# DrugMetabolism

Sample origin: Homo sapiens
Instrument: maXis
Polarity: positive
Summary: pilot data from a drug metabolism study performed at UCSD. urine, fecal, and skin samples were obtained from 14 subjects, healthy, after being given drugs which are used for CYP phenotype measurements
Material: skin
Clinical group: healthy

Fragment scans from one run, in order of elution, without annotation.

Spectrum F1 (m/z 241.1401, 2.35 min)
(85.0591, 2),(99.0422, 4),(113.0550, 2),(123.0779, 2),(124.0763, 2),(134.1026, 2),(141.0309, 2),(146.0460, 2),(153.0865, 6),(155.0617, 2),(160.0783, 3),(163.0824, 5),(167.0629, 3),(167.1047, 2),(175.0041, 2),(181.0776, 3),(183.1092, 6),(191.0069, 4),(194.0539, 3),(201.0562, 3),(207.1034, 3),(207.1200, 3),(219.1114, 3),(223.1035, 8),(224.1322, 5),(225.1492, 4),(227.0932, 3),(241.1412, 100)

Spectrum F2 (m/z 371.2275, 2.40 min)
(89.0551, 94),(99.0393, 15),(123.0785, 13),(133.0819, 100),(137.0932, 19),(140.0754, 11),(151.0708, 10),(159.1140, 10),(165.1292, 10),(177.1091, 60),(177.1465, 12),(178.0952, 13),(187.0982, 32),(209.0713, 18),(236.0558, 10),(257.9886, 11),(258.0593, 11),(258.0885, 16),(261.0688, 12),(279.1375, 11),(283.1690, 13),(286.0158, 11),(329.0255, 11),(353.1967, 12),(354.1986, 10),(369.1375, 16),(369.1879, 57),(371.2304, 75)

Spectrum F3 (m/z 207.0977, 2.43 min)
(93.0622, 10),(99.0412, 11),(105.0650, 6),(107.0782, 7),(111.0424, 11),(117.0604, 10),(125.0901, 11),(127.0665, 8),(129.0278, 9),(131.0788, 13),(133.0535, 10),(149.0882, 13),(151.0962, 8),(160.0739, 6),(160.9908, 7),(161.0681, 20),(161.0977, 20),(163.1462, 14),(164.0811, 9),(165.1220, 16),(172.9905, 11),(173.1282, 9),(173.1482, 7),(181.0653, 7),(189.0866, 6),(189.1265, 6),(203.0315, 7),(207.0982, 100)

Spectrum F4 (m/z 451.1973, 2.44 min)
(138.0593, 32),(145.0433, 23),(155.0645, 82),(167.0684, 66),(175.0707, 23),(181.0856, 45),(183.0606, 30),(211.0915, 35),(215.1611, 31),(219.0865, 24),(227.0904, 62),(249.1047, 30),(255.1205, 24),(261.1188, 27),(265.1396, 32),(267.1535, 41),(281.1389, 48),(283.1530, 53),(317.1395, 30),(327.1142, 24),(329.1429, 27),(347.1505, 100),(348.1558, 37),(372.0942, 24),(421.1895, 56),(435.2170, 50),(448.1888, 30),(449.1653, 23)

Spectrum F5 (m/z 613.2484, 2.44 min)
(91.0350, 6),(155.0671, 8),(167.0679, 9),(175.0748, 8),(181.0849, 8),(229.0994, 11),(271.0303, 10),(281.1302, 9),(283.1534, 8),(293.1155, 5),(297.1295, 5),(297.1691, 6),(307.1216, 5),(329.1356, 18),(337.1118, 5),(339.1115, 5),(345.1331, 7),(346.1357, 5),(347.1482, 100),(348.1508, 17),(353.1575, 10),(355.1722, 8),(359.1047, 6),(359.1469, 5),(421.1853, 97),(422.1925, 31),(433.1868, 8),(451.2002, 18)

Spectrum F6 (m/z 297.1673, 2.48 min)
(99.0792, 4),(114.0907, 4),(135.0792, 3),(153.0486, 3),(165.0887, 5),(178.0559, 3),(182.0597, 4),(183.0582, 3),(183.1033, 3),(186.1001, 4),(193.1337, 4),(195.0828, 3),(205.0901, 3),(214.0944, 4),(216.1138, 3),(220.0613, 3),(220.1021, 3),(224.9862, 3),(232.0691, 4),(262.1544, 4),(270.1265, 3),(272.0831, 6),(274.0948, 3),(281.1384, 6),(289.0554, 3),(295.1157, 7),(295.1570, 4),(297.1657, 100)

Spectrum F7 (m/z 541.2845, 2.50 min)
(151.0378, 14),(169.0468, 6),(181.0490, 16),(211.0542, 4),(225.1073, 6),(249.1170, 3),(259.0774, 3),(267.1192, 3),(267.1554, 16),(271.1069, 3),(281.1379, 8),(282.1439, 5),(283.1521, 40),(284.1531, 4),(295.0847, 5),(295.1505, 5),(297.1655, 5),(301.1190, 3),(311.1431, 3),(321.1127, 3),(337.1054, 17),(338.1115, 4),(339.1372, 6),(497.2211, 4),(523.2730, 10),(539.1913, 21),(539.2769, 3),(541.2817, 100)

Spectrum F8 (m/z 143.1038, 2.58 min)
(83.0431, 8),(83.0800, 16),(95.0811, 6),(97.0960, 50),(98.1024, 7),(101.0834, 5),(107.0824, 10),(125.0205, 4),(125.0925, 100),(126.0369, 7),(143.1032, 64)

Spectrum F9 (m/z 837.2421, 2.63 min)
(156.0094, 14),(249.1100, 10),(267.1230, 13),(285.0193, 100),(286.0253, 11),(287.0156, 31),(288.0210, 5),(575.2107, 6)

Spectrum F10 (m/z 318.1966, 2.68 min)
(80.0479, 19),(89.0543, 42),(90.0562, 18),(105.1235, 8),(124.0806, 13),(125.0922, 12),(133.0822, 100),(149.0570, 33),(150.0635, 29),(151.0623, 14),(155.1062, 13),(167.0719, 9),(177.1093, 16),(221.1482, 8),(230.0508, 8),(239.0717, 8),(240.0826, 47),(242.0831, 8),(247.0975, 10),(248.0758, 8),(252.0824, 12),(267.0890, 20),(270.2000, 8),(281.1747, 15),(297.1005, 22),(301.1053, 15),(316.1144, 8),(316.1828, 8)

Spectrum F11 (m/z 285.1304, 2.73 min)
(109.0604, 3),(153.0883, 6),(154.1408, 3),(156.0095, 4),(157.0141, 7),(174.0663, 3),(174.0929, 3),(179.1037, 3),(187.0596, 3),(197.1133, 6),(213.1276, 3),(214.0816, 4),(215.1074, 4),(216.1101, 3),(223.0615, 3),(223.1256, 5),(231.1352, 3),(238.1389, 3),(245.0997, 3),(249.1810, 4),(251.1237, 4),(253.1250, 3),(255.1870, 3),(267.1098, 3),(275.1254, 3),(276.1764, 3),(283.1337, 3),(285.1311, 100)

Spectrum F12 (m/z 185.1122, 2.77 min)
(85.0606, 10),(93.0340, 6),(95.0786, 8),(99.0046, 7),(107.0879, 6),(110.0553, 5),(120.0849, 7),(122.1000, 7),(124.0799, 5),(124.1139, 15),(125.0981, 5),(133.0617, 5),(139.1071, 6),(141.1007, 6),(141.1255, 7),(142.1255, 6),(143.9535, 5),(144.0925, 10),(145.0352, 6),(145.0589, 11),(145.0997, 7),(159.0779, 6),(160.9733, 5),(165.0622, 10),(170.1195, 5),(174.9702, 8),(175.0269, 7),(185.1120, 100)

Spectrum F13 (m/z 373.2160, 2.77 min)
(109.0968, 9),(119.0817, 6),(133.0967, 15),(135.1130, 21),(137.0931, 13),(175.1449, 17),(191.1403, 9),(193.1564, 48),(209.1523, 9),(211.1671, 100),(212.1714, 9)

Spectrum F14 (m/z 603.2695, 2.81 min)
(245.0695, 11),(263.0785, 13),(291.1194, 5),(415.1646, 100),(416.1655, 21),(433.1745, 5)

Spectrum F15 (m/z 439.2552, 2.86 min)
(86.0939, 15),(89.0544, 14),(95.0437, 17),(133.0804, 16),(152.0404, 10),(155.0958, 20),(165.0898, 9),(166.0869, 39),(177.1091, 35),(181.0479, 35),(191.0704, 10),(211.1643, 10),(239.1537, 10),(253.0906, 16),(265.1442, 13),(290.9396, 9),(291.0834, 9),(291.1550, 9),(305.2126, 11),(334.1412, 9),(348.1116, 11),(379.2204, 10),(398.2551, 11),(425.2614, 10),(437.1932, 43),(437.2169, 63),(437.2481, 100),(439.2595, 86)

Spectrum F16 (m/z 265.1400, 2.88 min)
(121.0647, 1),(125.0572, 2),(127.0015, 1),(143.0878, 1),(145.0984, 2),(153.0638, 2),(175.0385, 1),(175.0750, 1),(176.0384, 1),(178.0788, 1),(185.0256, 1),(186.0690, 1),(191.0458, 1),(191.1040, 1),(201.0475, 1),(202.1120, 1),(209.1150, 2),(211.1459, 2),(212.1222, 1),(215.0208, 1),(216.0874, 1),(223.8209, 1),(235.1060, 2),(242.0960, 1),(247.1385, 2),(248.1270, 1),(249.1443, 2),(265.1395, 100)

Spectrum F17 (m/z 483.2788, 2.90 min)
(89.0556, 85),(97.0584, 13),(133.0825, 100),(144.0743, 64),(166.0877, 85),(177.1076, 35),(182.0953, 15),(185.1014, 18),(188.1009, 93),(210.1138, 40),(221.1379, 22),(225.1453, 30),(226.1430, 13),(232.1345, 33),(239.1379, 15),(243.1619, 31),(249.1043, 20),(254.1405, 14),(311.6806, 14),(317.0735, 15),(327.2004, 16),(333.1768, 15),(395.2080, 14),(435.2120, 17),(465.2422, 15),(480.2691, 17),(481.2011, 26),(481.2501, 84)

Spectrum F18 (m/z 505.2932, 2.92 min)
(89.0534, 33),(131.0722, 16),(133.0820, 59),(134.0855, 14),(144.0739, 29),(155.0970, 15),(163.0736, 42),(166.0873, 50),(175.0954, 17),(177.1120, 46),(181.0456, 24),(187.0912, 20),(188.1026, 100),(197.0211, 12),(197.1294, 13),(199.1227, 12),(210.1319, 19),(221.1332, 15),(232.1280, 23),(233.0837, 39),(279.1145, 19),(291.1187, 21),(293.1317, 50),(293.1615, 17),(295.1487, 17),(296.1346, 14),(313.0590, 18),(353.2188, 14)

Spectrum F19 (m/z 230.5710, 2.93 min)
(105.0290, 100),(106.0333, 9),(145.0142, 6),(149.0574, 14),(150.0600, 8),(163.0236, 16),(179.0003, 18),(181.0353, 11),(197.0112, 29),(207.0529, 17),(215.0214, 45),(225.0637, 20)

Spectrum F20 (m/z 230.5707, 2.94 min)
(105.0284, 100),(106.0322, 10),(145.0157, 8),(149.0581, 21),(150.0599, 9),(160.9905, 8),(163.0251, 18),(178.9994, 19),(181.0384, 14),(197.0119, 40),(207.0563, 14),(215.0210, 36),(216.0240, 5),(225.0619, 15)

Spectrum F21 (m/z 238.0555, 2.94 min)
(81.0227, 5),(81.0337, 5),(97.0267, 4),(105.0294, 100),(106.0246, 4),(123.0777, 8),(133.1004, 7),(149.0582, 55),(150.0590, 6),(153.0823, 6),(163.0723, 8),(179.1076, 7),(182.9725, 13),(194.9750, 9),(199.9908, 6),(200.9854, 8),(201.9878, 7),(212.9844, 17),(220.9946, 7),(221.1154, 18),(221.9879, 7),(222.1257, 6),(229.0997, 5)

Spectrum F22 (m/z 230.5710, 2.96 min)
(95.0829, 5),(105.0294, 100),(106.0319, 9),(145.0167, 8),(149.0563, 22),(150.0642, 6),(160.9815, 5),(163.0264, 15),(178.9982, 14),(181.0381, 18),(193.1589, 6),(197.0114, 39),(207.0534, 8),(211.1724, 5),(215.0210, 30),(225.0612, 13)

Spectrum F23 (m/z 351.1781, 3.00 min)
(109.0565, 2),(131.0829, 3),(159.1140, 3),(165.0954, 3),(167.0664, 3),(173.0923, 2),(189.0689, 2),(207.1585, 3),(209.0789, 4),(220.0968, 3),(233.1132, 3),(235.0927, 53),(236.0981, 8),(249.1064, 5),(251.1716, 2),(256.1505, 2),(277.1041, 8),(278.1081, 3),(293.1358, 15),(321.1733, 2),(323.1418, 2),(333.2078, 12),(334.1732, 2),(349.1645, 17),(349.2029, 19),(351.1798, 100)

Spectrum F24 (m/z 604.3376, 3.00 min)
(89.0546, 4),(123.0787, 2),(133.0823, 21),(144.0720, 3),(166.0894, 3),(168.1107, 4),(177.1048, 3),(188.0993, 5),(221.1338, 3),(243.1503, 3),(265.1493, 3),(275.1415, 3),(277.1030, 3),(305.1329, 3),(323.1415, 3),(335.1869, 8),(351.1794, 10),(351.2103, 5),(365.1367, 6),(377.1840, 5),(527.4858, 3),(593.3564, 4),(601.3248, 10),(601.8172, 4),(601.8551, 4),(602.3114, 4),(602.3760, 3),(604.3350, 100)

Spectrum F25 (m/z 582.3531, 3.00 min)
(89.0551, 56),(102.0602, 30),(124.0780, 24),(125.0360, 28),(133.0837, 100),(155.0985, 57),(177.1124, 89),(181.0548, 25),(199.1255, 61),(221.1386, 33),(267.1553, 35),(268.0815, 85),(283.1528, 23),(293.0915, 27),(335.1791, 39),(337.1061, 57),(338.1169, 37),(339.1093, 26),(351.1834, 35),(373.1506, 27),(375.2095, 34),(385.1778, 23),(406.1531, 24),(425.1828, 22),(579.2737, 27),(579.3503, 99),(579.8427, 25),(580.3272, 40)

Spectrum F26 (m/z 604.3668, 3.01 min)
(87.0390, 8),(89.0544, 44),(113.0565, 11),(124.0774, 13),(133.0841, 100),(155.0977, 34),(159.1026, 8),(177.1096, 52),(188.0999, 15),(199.1264, 30),(219.1234, 8),(221.1339, 24),(243.1476, 9),(265.1643, 11),(277.1078, 9),(289.1402, 16),(323.1807, 11),(335.1822, 33),(337.1047, 14),(337.1911, 8),(349.1848, 14),(351.1743, 20),(365.1340, 20),(365.1931, 14),(393.1938, 9),(601.3396, 12),(601.8557, 17),(602.3707, 12)

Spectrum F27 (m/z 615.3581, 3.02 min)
(89.0559, 78),(133.0844, 100),(144.0739, 41),(166.0849, 46),(167.0689, 25),(177.1104, 47),(188.0989, 63),(232.1291, 57),(239.1347, 23),(265.1627, 26),(277.1059, 29),(293.1473, 23),(308.1783, 23),(309.1976, 31),(317.1097, 25),(333.1691, 34),(335.1875, 36),(337.2017, 37),(351.1823, 30),(351.2167, 28),(365.1899, 33),(417.1465, 30),(611.8224, 26),(612.3286, 51),(613.2200, 23),(613.2966, 39),(613.3505, 72),(615.3583, 26)

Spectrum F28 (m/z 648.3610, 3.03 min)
(89.0639, 5),(107.0807, 3),(177.1113, 4),(188.0994, 5),(223.1410, 3),(277.1093, 5),(305.1398, 6),(307.1523, 4),(309.1678, 3),(320.1730, 3),(335.1784, 6),(337.1050, 26),(337.1610, 3),(338.1102, 6),(351.2042, 4),(355.1079, 4),(365.1421, 6),(366.2012, 3),(367.0377, 3),(383.1937, 3),(391.2115, 3),(405.1852, 3),(519.1844, 3),(637.3725, 4),(637.8731, 4),(645.3503, 11),(645.8864, 10),(648.3608, 100)

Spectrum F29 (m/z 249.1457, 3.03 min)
(108.0393, 3),(109.0596, 3),(119.0806, 3),(123.0404, 3),(123.0901, 2),(149.0929, 3),(161.0115, 2),(161.0568, 2),(162.0650, 5),(177.0825, 4),(187.0018, 3),(188.0564, 3),(188.1525, 3),(189.0065, 3),(190.0909, 3),(207.0701, 4),(207.1312, 4),(214.9581, 3),(215.1437, 3),(219.1195, 3),(223.0922, 4),(231.1533, 3),(241.0889, 4),(247.0847, 4),(249.1447, 100)

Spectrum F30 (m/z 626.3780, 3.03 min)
(89.0549, 5),(133.0827, 7),(155.1007, 5),(177.1121, 8),(541.0063, 7),(622.0298, 5),(623.0313, 100),(624.0337, 32)

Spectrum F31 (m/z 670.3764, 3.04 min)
(89.0547, 8),(133.0803, 4),(173.0567, 4),(219.1383, 4),(221.1397, 8),(245.1301, 4),(312.2061, 6),(325.1329, 4),(325.1960, 5),(326.2076, 5),(337.1280, 4),(339.1282, 4),(341.1633, 4),(341.2019, 5),(343.1147, 5),(353.1656, 6),(353.1972, 7),(365.1450, 6),(367.1778, 7),(433.1828, 4),(457.2707, 4),(466.7690, 4),(503.9301, 4),(593.4061, 4),(667.3602, 9),(667.8962, 20),(668.3948, 10),(670.3770, 100)

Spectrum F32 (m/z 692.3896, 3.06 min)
(145.0863, 6),(166.0953, 7),(183.1009, 4),(185.1302, 3),(295.1866, 4),(319.1155, 5),(325.1533, 3),(335.1835, 6),(343.1096, 3),(348.2445, 3),(351.2179, 7),(363.1724, 4),(365.1942, 4),(377.1366, 4),(379.1775, 3),(391.1929, 8),(415.1875, 4),(479.2515, 3),(532.1679, 4),(627.2748, 3),(635.7149, 3),(648.4108, 4),(689.2195, 4),(689.2555, 4),(689.3730, 5),(689.8901, 7),(690.4154, 10),(692.3867, 100)

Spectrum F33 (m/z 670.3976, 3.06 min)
(83.0425, 22),(133.0823, 100),(177.1103, 53),(185.1178, 21),(201.1291, 24),(205.1303, 21),(221.1289, 26),(234.1422, 25),(235.1588, 25),(259.1501, 24),(265.1670, 25),(273.1480, 21),(286.1589, 22),(319.1067, 25),(325.1637, 27),(329.2099, 27),(331.1526, 27),(349.2040, 23),(353.1842, 31),(397.2023, 48),(413.2312, 23),(461.1709, 21),(499.2014, 22),(577.0103, 26),(612.7177, 22),(667.3047, 29),(667.3591, 45),(668.3787, 36)

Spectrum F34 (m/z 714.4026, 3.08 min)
(131.0717, 15),(133.0943, 11),(149.1025, 10),(151.0750, 11),(179.1285, 10),(181.0423, 10),(211.1347, 9),(217.1162, 10),(265.1418, 10),(325.1925, 10),(335.1832, 9),(343.1903, 12),(371.0920, 9),(376.1979, 9),(381.1586, 9),(383.2104, 10),(389.2118, 10),(407.2395, 19),(411.2464, 9),(437.2572, 12),(454.6797, 10),(609.5081, 9),(675.3394, 9),(698.7361, 11),(711.3910, 14),(711.9210, 14),(712.4037, 11),(714.3991, 100)

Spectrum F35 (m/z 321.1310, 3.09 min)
(95.0869, 2),(111.1094, 2),(113.0171, 2),(133.0490, 3),(133.0979, 2),(145.0959, 2),(149.0949, 2),(155.1036, 2),(176.0764, 2),(179.1010, 2),(187.1136, 3),(190.1252, 2),(193.0641, 2),(199.1084, 4),(206.0810, 2),(225.0923, 2),(229.0634, 2),(247.0743, 3),(251.0766, 2),(263.1250, 2),(265.0948, 3),(276.1935, 2),(303.1873, 2),(305.1745, 2),(319.1158, 11),(319.1515, 9),(319.1908, 5),(321.1307, 100)

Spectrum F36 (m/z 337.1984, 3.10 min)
(101.0555, 4),(107.0801, 4),(149.1351, 2),(160.0544, 2),(161.0893, 2),(177.0071, 3),(177.0956, 2),(190.0922, 2),(219.0743, 2),(220.0637, 3),(225.1267, 2),(235.0816, 3),(242.1192, 2),(254.0966, 3),(257.0518, 3),(257.1566, 3),(259.1297, 3),(260.0979, 3),(275.1325, 2),(292.1411, 3),(294.1711, 3),(301.0971, 3),(317.1976, 3),(319.1898, 3),(320.1500, 3),(335.1480, 19),(335.1878, 37),(337.2001, 100)

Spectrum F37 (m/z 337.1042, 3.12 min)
(81.0643, 1),(93.0644, 2),(107.0868, 2),(118.0673, 1),(149.0568, 1),(166.0616, 1),(175.0852, 1),(177.0735, 2),(182.0883, 2),(210.0972, 3),(215.1450, 2),(221.0656, 1),(221.0901, 1),(226.1161, 2),(233.1055, 3),(236.0951, 2),(256.1284, 1),(257.0634, 1),(279.1194, 1),(283.9910, 2),(285.0613, 1),(289.1244, 1),(292.1949, 2),(293.1019, 3),(295.1539, 1),(335.1806, 25),(335.2296, 5),(337.1050, 100)

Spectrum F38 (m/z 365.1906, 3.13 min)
(83.0792, 6),(123.0398, 6),(125.0895, 6),(129.0856, 5),(149.0537, 5),(168.0758, 4),(177.0958, 4),(183.0995, 4),(193.1188, 4),(195.1010, 6),(207.0954, 4),(211.1156, 5),(249.0752, 5),(249.1098, 45),(249.1477, 5),(250.1063, 4),(291.1190, 5),(307.1497, 14),(323.1435, 4),(335.1844, 6),(345.1343, 4),(345.2253, 15),(346.2450, 5),(347.1859, 6),(349.1999, 4),(363.1696, 15),(363.2137, 29),(365.1910, 100)

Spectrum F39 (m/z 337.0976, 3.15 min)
(124.0486, 5),(141.0519, 5),(143.0046, 4),(153.0878, 6),(159.0829, 4),(221.1117, 4),(265.1441, 9),(317.2141, 4),(335.1827, 100)

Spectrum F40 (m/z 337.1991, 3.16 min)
(123.0774, 1),(186.0988, 1),(223.0871, 1),(237.1533, 1),(255.1283, 1),(267.1271, 1),(319.1884, 1),(320.1798, 1),(335.1832, 17),(337.1980, 100)

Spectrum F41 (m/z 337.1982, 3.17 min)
(127.1059, 1),(137.0501, 1),(137.0942, 1),(153.0917, 1),(155.1001, 1),(165.0508, 1),(173.1014, 1),(207.0949, 1),(223.0932, 1),(243.1321, 1),(265.1433, 1),(291.1967, 1),(295.1107, 1),(319.1561, 1),(319.1906, 1),(321.2191, 1),(335.1823, 11),(337.1992, 100)

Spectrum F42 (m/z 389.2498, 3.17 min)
(95.0794, 12),(113.0606, 6),(121.0222, 5),(137.0573, 6),(141.0579, 7),(161.0903, 5),(173.1605, 7),(181.1194, 5),(191.1093, 5),(207.1161, 12),(221.0979, 6),(233.1492, 5),(235.0799, 5),(251.1112, 10),(252.1830, 5),(277.1758, 7),(278.1125, 6),(301.1259, 6),(333.1659, 11),(336.2285, 7),(337.2059, 5),(346.2431, 7),(347.1800, 6),(382.6625, 6),(386.6908, 7),(387.1839, 8),(387.2329, 8),(389.2519, 100)

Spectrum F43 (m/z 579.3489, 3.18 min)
(89.0563, 7),(124.0733, 7),(133.0783, 6),(149.0943, 6),(173.0993, 7),(177.1119, 7),(184.0690, 6),(191.0709, 6),(221.1358, 6),(263.1300, 12),(265.1541, 7),(267.1505, 11),(297.1631, 8),(337.1044, 20),(337.1967, 13),(338.1203, 6),(338.2027, 6),(349.1930, 6),(365.1889, 6),(366.1434, 9),(367.1750, 7),(367.2036, 8),(462.2963, 7),(523.3065, 6),(576.3315, 8),(577.2411, 6),(577.3340, 37),(579.3518, 100)

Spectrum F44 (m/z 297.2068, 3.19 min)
(99.0357, 27),(109.0555, 46),(111.0723, 40),(137.1310, 24),(149.0553, 32),(151.0999, 35),(154.1169, 26),(155.1127, 28),(172.1299, 30),(175.1094, 30),(183.0647, 38),(191.0694, 29),(194.1609, 28),(198.1647, 26),(202.1210, 24),(211.1467, 30),(211.1715, 26),(214.0558, 24),(221.1187, 24),(240.1593, 46),(243.1616, 28),(245.1550, 29),(261.1942, 35),(262.1768, 50),(279.1929, 100),(280.1953, 71),(295.1901, 55),(297.2044, 30)

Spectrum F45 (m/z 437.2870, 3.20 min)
(155.1052, 6),(183.1028, 5),(251.1238, 4),(319.1481, 4),(321.1670, 5),(327.1195, 5),(378.2422, 5),(392.2133, 4),(417.2620, 9),(419.2853, 7),(435.2352, 100),(437.2851, 79)

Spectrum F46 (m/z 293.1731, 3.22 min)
(93.0661, 9),(95.0810, 10),(99.0778, 11),(109.0615, 15),(119.0803, 14),(123.0769, 12),(125.0468, 7),(127.1061, 8),(151.0732, 8),(161.0535, 7),(179.0672, 9),(182.9910, 8),(184.0899, 7),(189.1357, 9),(207.1254, 11),(209.1152, 37),(223.8188, 8),(224.1053, 10),(227.0844, 8),(229.1073, 7),(233.0832, 9),(246.1864, 16),(247.0798, 14),(247.1274, 7),(249.1426, 11),(275.1694, 10),(275.1957, 9),(293.1695, 100)

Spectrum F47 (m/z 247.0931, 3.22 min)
(89.0159, 55),(97.0613, 40),(111.0352, 74),(147.1122, 89),(163.1154, 100),(176.0819, 43),(183.0473, 43),(185.0426, 38),(187.0793, 57),(191.1435, 49),(208.1363, 51),(209.0456, 45),(209.1204, 60),(217.1125, 47),(218.0355, 57),(223.1544, 47),(229.1429, 74),(233.0784, 49),(236.1204, 62),(239.0401, 51),(240.1252, 60),(241.0698, 47),(245.1167, 51)

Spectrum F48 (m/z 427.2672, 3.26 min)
(119.0310, 3),(125.0940, 3),(127.0700, 3),(127.1077, 4),(153.0864, 4),(155.0959, 3),(167.0532, 3),(169.0819, 3),(177.1221, 5),(221.1629, 3),(223.1271, 3),(225.1084, 3),(225.1475, 3),(227.1310, 3),(241.1067, 3),(251.1575, 3),(267.1870, 3),(269.1557, 5),(273.0913, 3),(285.0170, 6),(295.1901, 3),(323.1325, 3),(347.1641, 3),(368.1707, 3),(391.2673, 4),(425.2178, 13),(425.2469, 16),(427.2670, 100)

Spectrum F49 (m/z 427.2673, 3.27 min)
(95.0806, 7),(125.0553, 5),(125.0937, 7),(127.0699, 7),(143.1060, 9),(165.0885, 4),(173.1150, 3),(193.1174, 3),(219.1408, 4),(219.1734, 3),(223.1286, 5),(224.1263, 3),(267.1931, 3),(279.1898, 3),(285.0404, 4),(287.0750, 3),(335.2153, 4),(337.1812, 4),(371.1912, 3),(371.2447, 4),(391.2158, 5),(393.2651, 4),(407.2440, 9),(409.2240, 4),(409.2628, 4),(425.2160, 11),(425.2575, 18),(427.2657, 100)

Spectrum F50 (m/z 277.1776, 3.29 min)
(111.1143, 7),(135.0438, 6),(137.0937, 10),(145.1022, 9),(150.0668, 7),(154.0344, 5),(155.1491, 6),(158.0691, 5),(166.0387, 6),(175.1100, 6),(185.0638, 5),(186.0962, 6),(187.1432, 7),(191.0179, 7),(191.0421, 8),(196.0853, 5),(197.0140, 6),(202.0789, 6),(230.1275, 5),(232.1304, 6),(240.1342, 5),(243.1453, 6),(243.1770, 5),(250.1414, 7),(259.1275, 10),(259.1761, 11),(261.1880, 14),(277.1774, 100)

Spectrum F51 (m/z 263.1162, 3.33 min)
(139.0320, 12),(247.1687, 5),(261.1091, 100),(263.1184, 39)
